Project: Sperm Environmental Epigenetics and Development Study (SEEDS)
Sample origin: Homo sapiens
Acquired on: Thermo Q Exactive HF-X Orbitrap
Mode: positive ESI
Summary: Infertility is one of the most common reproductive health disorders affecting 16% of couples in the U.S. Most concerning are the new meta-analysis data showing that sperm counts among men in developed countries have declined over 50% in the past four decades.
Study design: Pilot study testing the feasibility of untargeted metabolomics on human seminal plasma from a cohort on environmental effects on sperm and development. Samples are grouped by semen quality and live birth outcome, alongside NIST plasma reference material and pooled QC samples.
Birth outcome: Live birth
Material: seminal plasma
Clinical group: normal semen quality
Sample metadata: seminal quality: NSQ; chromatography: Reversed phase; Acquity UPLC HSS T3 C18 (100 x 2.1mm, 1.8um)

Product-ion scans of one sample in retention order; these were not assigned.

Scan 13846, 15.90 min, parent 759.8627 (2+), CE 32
high, > 25 % at m/z 439.915, 598.891, 599.892.
mid, 5–25 % at m/z 291.805, 307.800, 397.903, 405.873, 435.920, 440.918, 453.929, 538.873, 584.900, 596.898, 600.895, 757.868, 759.866, 920.835, 921.831.
low, ≤ 5 % at m/z 184.073, 273.795, 303.802, 331.799, 377.879, 423.883, 437.923, 556.884, 597.899, 612.901.

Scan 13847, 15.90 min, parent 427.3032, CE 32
high, > 25 % at m/z 167.105, 315.119.
mid, 5–25 % at m/z 80.948, 184.071, 189.016, 301.140, 302.803, 417.830.

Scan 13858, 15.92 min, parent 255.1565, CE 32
high, > 25 % at m/z 80.948, 84.960, 196.957, 208.979, 213.012, 222.994, 227.026, 241.041.
mid, 5–25 % at m/z 57.071, 95.086, 98.985, 125.026, 138.908, 139.074, 164.990, 168.927, 176.996, 186.940, 190.972, 195.001, 195.104, 209.020, 211.028, 225.046, 226.983, 231.021, 240.940, 240.999.

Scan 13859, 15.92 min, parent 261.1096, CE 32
high, > 25 % at m/z 72.926, 82.946, 84.938, 102.948, 135.013, 153.024, 202.873, 214.928, 217.040, 218.869, 220.882, 228.939, 247.050.

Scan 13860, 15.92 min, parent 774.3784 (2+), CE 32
high, > 25 % at m/z 439.916, 584.912, 598.891, 599.890, 757.867, 758.866.
mid, 5–25 % at m/z 291.806, 303.804, 397.900, 405.878, 435.922, 437.921, 440.919, 453.923, 585.906, 594.897, 596.894, 600.891, 612.891, 743.873, 744.875, 755.862, 759.857, 772.860, 916.825, 917.844, 918.842, 1076.801.

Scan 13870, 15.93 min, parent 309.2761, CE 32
high, > 25 % at m/z 208.883, 309.275.
mid, 5–25 % at m/z 72.937, 80.948, 190.874, 191.879, 206.869, 209.888, 224.879, 262.891, 294.956.
low, ≤ 5 % at m/z 55.935, 65.005, 84.938, 90.949, 102.948, 111.118, 148.979, 207.879, 218.869, 219.931, 220.878, 222.894, 226.897, 234.861, 236.881, 276.946.

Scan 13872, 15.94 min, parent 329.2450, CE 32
high, > 25 % at m/z 329.246.
mid, 5–25 % at m/z 98.984.
low, ≤ 5 % at m/z 63.915, 80.948, 82.945, 129.018, 174.991, 176.989, 208.885, 276.946, 282.936, 294.958, 300.952.

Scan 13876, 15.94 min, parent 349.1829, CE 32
high, > 25 % at m/z 158.995, 173.011, 174.990, 189.006, 285.137, 303.147, 321.157, 349.183.
mid, 5–25 % at m/z 116.984, 131.000, 143.000, 145.016, 156.981, 157.014, 167.037, 170.996, 177.006, 181.053, 185.014, 187.026, 191.022, 195.068, 199.028, 203.022, 272.981, 307.215, 317.162, 335.168.

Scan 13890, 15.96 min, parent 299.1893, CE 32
high, > 25 % at m/z 267.163, 285.174.
mid, 5–25 % at m/z 299.192.
low, ≤ 5 % at m/z 56.965, 71.952, 80.947, 198.883, 200.898, 216.891, 254.865, 267.226, 270.818, 285.030.

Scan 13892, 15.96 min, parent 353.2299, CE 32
high, > 25 % at m/z 80.948, 82.003, 195.099, 204.874, 306.943, 307.138, 324.952.
mid, 5–25 % at m/z 82.946, 95.959, 151.074, 177.004, 178.984, 181.085, 192.997, 220.870, 222.884, 281.978.

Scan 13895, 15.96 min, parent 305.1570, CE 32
high, > 25 % at m/z 202.874, 218.869, 220.884, 305.158.
mid, 5–25 % at m/z 51.940, 67.935, 201.866, 203.880, 216.887, 219.875, 234.899, 242.905, 290.964.
low, ≤ 5 % at m/z 68.943, 84.938, 99.080, 102.948, 122.060, 184.862, 204.883, 217.859, 220.934, 221.885, 230.867, 232.883, 236.879, 272.954, 276.851.

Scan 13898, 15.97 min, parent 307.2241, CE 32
high, > 25 % at m/z 67.935, 80.948, 188.878, 202.875, 203.873, 204.874, 206.890, 218.869, 219.870, 220.883, 221.882, 222.885, 278.847, 292.965.
mid, 5–25 % at m/z 151.112, 215.875, 242.903.

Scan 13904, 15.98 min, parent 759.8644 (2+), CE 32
high, > 25 % at m/z 598.891, 599.892.
mid, 5–25 % at m/z 291.805, 307.802, 397.905, 405.875, 435.921, 439.915, 453.932, 584.895, 596.898, 597.902, 600.888, 757.865, 920.834.
low, ≤ 5 % at m/z 303.804, 308.809, 331.799, 423.883, 437.923, 440.920, 538.875, 556.887, 612.893, 755.867, 759.867, 918.833, 921.829.

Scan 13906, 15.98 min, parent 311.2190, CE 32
high, > 25 % at m/z 57.070, 81.070, 97.101, 106.982, 110.872, 161.096, 189.221, 208.882, 218.869, 283.961.

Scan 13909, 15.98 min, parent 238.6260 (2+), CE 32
high, > 25 % at m/z 136.932, 225.048, 415.191, 433.202.
mid, 5–25 % at m/z 89.059, 99.080, 109.101, 112.578, 143.763, 149.061, 154.942, 179.917, 180.960, 184.366, 206.988, 210.972, 224.065, 224.951, 227.025, 241.039, 242.963, 434.205, 451.211.

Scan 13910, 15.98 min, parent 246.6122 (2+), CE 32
high, > 25 % at m/z 157.085, 169.919, 170.914, 171.007, 183.911, 189.015, 201.016, 203.031, 215.032, 215.091, 217.003, 219.028, 226.940, 233.044, 449.175.
mid, 5–25 % at m/z 52.529, 53.070, 53.798, 144.977, 148.822, 188.924, 208.930, 213.958, 402.828.

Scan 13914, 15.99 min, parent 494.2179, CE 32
high, > 25 % at m/z 213.941, 228.941, 494.215.
mid, 5–25 % at m/z 172.914, 182.934, 185.946, 190.924, 210.930, 215.955, 238.961, 242.954, 243.926, 250.961, 251.965, 264.977, 269.967, 283.959, 312.011, 433.164, 434.171.
low, ≤ 5 % at m/z 223.961, 241.970, 253.972, 266.992, 268.973, 271.983, 326.029, 353.300.

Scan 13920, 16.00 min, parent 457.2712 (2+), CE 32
high, > 25 % at m/z 182.682, 189.016, 266.282, 301.136, 302.760, 313.105, 367.350, 412.860, 425.224, 442.901.

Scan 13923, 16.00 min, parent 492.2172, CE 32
high, > 25 % at m/z 80.948, 195.004, 195.946, 213.956, 221.962, 238.045, 417.237, 449.176, 460.280.
mid, 5–25 % at m/z 92.054, 98.097, 176.993, 239.974, 251.972, 270.723.

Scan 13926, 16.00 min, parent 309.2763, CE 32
high, > 25 % at m/z 208.883, 309.276.
mid, 5–25 % at m/z 72.937, 80.948, 84.938, 190.872, 191.880, 206.868, 207.875, 218.868, 220.883, 224.878, 236.878, 262.892, 294.961.
low, ≤ 5 % at m/z 55.935, 57.070, 72.945, 102.948, 209.886, 221.149, 226.893, 234.864, 252.873, 264.914, 276.947.

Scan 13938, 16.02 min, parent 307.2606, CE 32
high, > 25 % at m/z 202.874, 218.871, 220.883, 222.883, 307.257.
mid, 5–25 % at m/z 51.940, 67.935, 73.064, 80.949, 84.938, 144.957, 203.874, 204.874, 206.889, 216.888, 221.883, 242.905, 278.852, 279.847.

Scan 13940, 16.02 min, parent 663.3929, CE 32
high, > 25 % at m/z 80.948, 163.040, 327.083, 383.140, 439.200, 495.266, 501.344, 607.396.
mid, 5–25 % at m/z 98.078, 249.111, 252.034, 283.245, 551.326.

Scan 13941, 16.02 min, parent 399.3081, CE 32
high, > 25 % at m/z 399.311.
low, ≤ 5 % at m/z 80.948, 82.944, 129.059, 161.030, 182.975.

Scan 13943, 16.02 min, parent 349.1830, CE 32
high, > 25 % at m/z 349.182.
mid, 5–25 % at m/z 272.982.
low, ≤ 5 % at m/z 80.948, 82.945, 139.016, 200.878, 216.872, 218.887, 239.856, 276.346, 277.039, 302.781, 302.946, 303.142, 317.180, 320.957.

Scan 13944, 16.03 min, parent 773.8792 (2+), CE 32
high, > 25 % at m/z 439.915, 598.891, 599.893, 757.865, 916.837.
mid, 5–25 % at m/z 291.807, 307.802, 377.876, 396.273, 397.902, 405.878, 435.925, 437.920, 453.927, 467.914, 584.908, 585.906, 594.887, 596.897, 600.893, 612.905, 613.899, 743.882, 758.870, 759.861, 771.862, 917.842, 918.834.

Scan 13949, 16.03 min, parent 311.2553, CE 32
high, > 25 % at m/z 57.070, 72.937, 80.948, 81.070, 95.085, 109.100, 159.124, 208.885, 225.043, 296.910, 302.788, 307.137, 309.150.

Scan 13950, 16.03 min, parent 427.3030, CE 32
high, > 25 % at m/z 427.306.
low, ≤ 5 % at m/z 188.945, 189.017, 301.141.

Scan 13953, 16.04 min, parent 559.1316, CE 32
high, > 25 % at m/z 559.131.
low, ≤ 5 % at m/z 53.029, 80.947, 82.944, 173.011, 186.138.

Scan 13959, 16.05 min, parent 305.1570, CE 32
high, > 25 % at m/z 202.873, 218.868, 220.884, 305.159.
mid, 5–25 % at m/z 51.940, 67.935, 201.864, 203.881, 216.890, 219.874, 221.885, 234.899, 242.905, 290.962.
low, ≤ 5 % at m/z 84.938, 102.950, 144.959, 167.860, 184.863, 185.870, 200.856, 217.862, 230.870, 232.884, 236.877, 244.883, 272.951, 276.851.

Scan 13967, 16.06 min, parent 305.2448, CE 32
high, > 25 % at m/z 202.873, 218.868, 219.875, 220.884, 305.249.
mid, 5–25 % at m/z 51.940, 67.935, 84.938, 102.949, 201.866, 203.880, 216.890, 217.859, 221.883, 230.869, 234.899, 242.904, 290.962.
low, ≤ 5 % at m/z 57.070, 68.943, 184.864, 185.872, 215.881, 220.933, 232.884, 236.878, 248.877, 272.948.

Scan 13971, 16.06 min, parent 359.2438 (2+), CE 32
high, > 25 % at m/z 57.070, 71.086, 85.101, 95.086, 109.101, 208.995, 240.129, 241.022, 405.215, 406.214.
mid, 5–25 % at m/z 67.055, 69.070, 81.070, 83.086, 97.101, 123.117, 148.975, 166.985, 239.237, 240.630, 242.022, 313.273, 359.239, 387.199, 403.214, 404.219, 461.233, 479.255.

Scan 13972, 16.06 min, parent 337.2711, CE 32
high, > 25 % at m/z 99.063, 202.874.
mid, 5–25 % at m/z 81.052, 218.867, 263.257, 272.952, 290.961.

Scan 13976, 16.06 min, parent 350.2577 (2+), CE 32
high, > 25 % at m/z 112.028, 231.143, 350.259.
mid, 5–25 % at m/z 57.070, 71.086, 131.002, 223.049, 231.645, 295.194, 304.942, 313.203, 387.240.
low, ≤ 5 % at m/z 75.010, 81.009, 81.070, 83.086, 85.102, 95.085, 103.023, 109.101, 112.529, 123.116, 149.012, 202.874, 286.933, 296.197, 322.950, 388.244.

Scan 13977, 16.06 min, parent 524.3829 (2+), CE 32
high, > 25 % at m/z 95.086, 239.237, 240.129, 240.629, 241.022, 359.244, 359.746, 403.213, 405.213.
mid, 5–25 % at m/z 81.070, 83.085, 85.101, 109.101, 123.117, 208.994, 239.022, 239.129, 242.019, 313.273, 358.243, 358.743, 387.201, 404.220, 406.213, 460.251, 461.242, 462.238, 479.249.

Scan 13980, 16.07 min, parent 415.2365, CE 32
high, > 25 % at m/z 295.194, 313.205.
mid, 5–25 % at m/z 327.223, 331.215, 369.230, 415.232.
low, ≤ 5 % at m/z 56.965, 57.070, 112.991, 131.001, 149.013, 177.008, 273.979, 313.144, 339.222, 369.124, 387.238.

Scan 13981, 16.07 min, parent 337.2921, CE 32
high, > 25 % at m/z 99.063, 202.872, 218.868.
mid, 5–25 % at m/z 63.042, 81.052, 220.883, 263.259, 290.963, 308.974.

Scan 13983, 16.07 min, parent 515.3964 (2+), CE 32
high, > 25 % at m/z 112.028, 231.143, 350.257, 350.759.
mid, 5–25 % at m/z 131.002, 223.049, 231.645, 295.196, 313.204, 387.244.
low, ≤ 5 % at m/z 85.101, 95.085, 103.023, 109.100, 112.529, 149.012.

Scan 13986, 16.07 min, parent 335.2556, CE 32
high, > 25 % at m/z 335.255.
low, ≤ 5 % at m/z 80.948, 91.054, 200.880, 216.869, 303.142.

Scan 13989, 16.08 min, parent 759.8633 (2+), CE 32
high, > 25 % at m/z 439.916, 598.891, 599.891.
mid, 5–25 % at m/z 291.803, 307.802, 397.903, 405.872, 423.886, 435.923, 437.918, 440.915, 453.928, 538.868, 584.902, 596.894, 597.901, 600.893, 612.884, 757.866, 920.834.
low, ≤ 5 % at m/z 184.074, 303.807, 377.883, 556.883, 756.857, 759.864, 918.835, 919.853.

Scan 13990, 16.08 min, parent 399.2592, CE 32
high, > 25 % at m/z 161.030.
mid, 5–25 % at m/z 133.035.
low, ≤ 5 % at m/z 57.070, 80.948, 146.994, 179.041, 313.275, 315.236, 385.229.

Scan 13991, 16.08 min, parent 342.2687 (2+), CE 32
high, > 25 % at m/z 223.156, 283.262, 309.151, 311.168, 329.177, 342.269.
mid, 5–25 % at m/z 57.070, 71.086, 81.070, 85.101, 95.086, 104.039, 109.101, 207.070, 223.657, 224.154, 240.232, 284.264, 294.961, 307.135, 310.166, 328.177, 346.192, 347.187, 371.267.
low, ≤ 5 % at m/z 80.948, 80.990, 276.941.

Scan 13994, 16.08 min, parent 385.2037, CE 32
high, > 25 % at m/z 80.948, 146.974, 311.167, 329.178.
mid, 5–25 % at m/z 100.112, 163.061, 166.974, 181.072, 266.983, 275.267, 299.065, 307.135, 309.151, 312.306, 327.160, 343.187, 347.187, 353.260, 367.194, 382.204.

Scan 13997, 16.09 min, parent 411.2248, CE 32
high, > 25 % at m/z 80.948.
mid, 5–25 % at m/z 50.020, 72.923.

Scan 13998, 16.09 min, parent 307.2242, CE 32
high, > 25 % at m/z 67.935, 80.948, 202.873, 203.877, 204.874, 206.887, 218.869, 220.883, 221.882, 222.883, 278.852.
mid, 5–25 % at m/z 50.929, 102.948, 105.134, 216.887, 242.905.

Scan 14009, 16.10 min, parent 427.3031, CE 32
high, > 25 % at m/z 324.327.
mid, 5–25 % at m/z 80.948, 184.073, 264.266, 417.814.

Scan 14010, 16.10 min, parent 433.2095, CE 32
high, > 25 % at m/z 166.984, 194.981, 424.801.
mid, 5–25 % at m/z 80.948, 150.990, 184.074, 209.084, 226.899, 233.034, 313.276, 387.201.

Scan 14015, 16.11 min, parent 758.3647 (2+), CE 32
high, > 25 % at m/z 439.916, 596.897, 598.891, 599.892.
mid, 5–25 % at m/z 184.075, 291.806, 307.803, 397.905, 405.871, 423.885, 435.919, 437.920, 440.920, 453.929, 538.871, 584.888, 585.910, 594.909, 597.899, 600.897, 612.906, 613.902, 755.868, 756.860, 916.844, 917.844, 918.844, 920.831.

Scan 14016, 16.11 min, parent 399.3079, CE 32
high, > 25 % at m/z 399.309.
low, ≤ 5 % at m/z 80.948, 161.030, 332.897.

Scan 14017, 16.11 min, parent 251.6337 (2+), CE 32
high, > 25 % at m/z 98.984, 99.080, 136.931, 154.941, 161.011, 173.011, 441.206, 459.220.
mid, 5–25 % at m/z 59.050, 121.100, 153.070, 158.995, 172.953, 174.012, 180.926, 191.025, 192.020, 192.959, 195.912, 195.947, 210.968, 213.957, 219.015, 220.016, 228.976, 302.785, 442.214, 460.222.

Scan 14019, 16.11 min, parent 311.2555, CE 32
high, > 25 % at m/z 131.000, 143.000, 170.996, 174.990, 185.011, 189.005, 199.027, 203.023, 225.042.
mid, 5–25 % at m/z 69.070, 123.043, 157.014, 177.883, 208.884, 219.939.

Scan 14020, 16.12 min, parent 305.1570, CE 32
high, > 25 % at m/z 202.873, 218.868, 220.884, 305.158.
mid, 5–25 % at m/z 51.940, 67.935, 201.866, 203.880, 219.875, 234.900, 242.906, 290.961.
low, ≤ 5 % at m/z 83.930, 84.937, 102.948, 144.959, 185.871, 216.890, 217.860, 218.917, 221.885, 230.866, 232.883, 236.878, 256.003, 272.954, 276.851, 276.947.
